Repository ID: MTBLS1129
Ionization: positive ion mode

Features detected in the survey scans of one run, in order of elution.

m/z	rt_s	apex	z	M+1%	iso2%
832.826	20	1.1e4	-	-	-
848.800	20	1.1e4	-	-	-
900.815	20	7.8e3	-	-	-
456.848	20	7.2e3	-	-	-
372.886	20	6.5e3	-	-	-
728.799	20	6.2e3	-	-	-
524.836	20	5.6e3	-	-	-
968.803	20	5.6e3	-	-	-
660.814	20	5.5e3	-	-	-
612.886	20	5.4e3	-	-	-
544.896	20	5.4e3	-	-	-
592.825	20	4.9e3	-	-	-
864.772	20	4.6e3	-	-	-
680.878	20	4.4e3	-	-	-
932.766	20	4.0e3	-	-	-
177.061	20	3.3e3	-	-	-
178.058	20	2.2e3	-	-	-
539.978	20	2.2e3	-	-	-
974.820	20	1.4e4	-	-	-
294.940	20	1.1e4	-	-	-
828.814	20	1.1e4	-	-	-
200.042	20	1.0e4	-	-	-
584.869	20	8.0e3	-	-	-
804.805	20	7.8e3	-	-	-
516.879	20	7.5e3	-	-	-
964.791	20	7.4e3	-	-	-
836.798	20	7.4e3	-	-	-
532.855	20	7.4e3	-	-	-
844.789	20	7.1e3	-	-	-
768.809	20	5.8e3	-	-	-
988.746	20	4.3e3	-	-	-
359.003	20	4.1e3	-	-	-
955.762	20	3.5e3	-	-	-
188.176	20	3.4e3	-	-	-
852.767	20	3.0e3	-	-	-
336.846	20	2.9e3	-	-	-
336.019	20	2.6e3	-	-	-
783.822	20	2.2e3	-	-	-
260.899	20	1.4e4	-	-	-
600.842	20	9.8e3	-	-	-
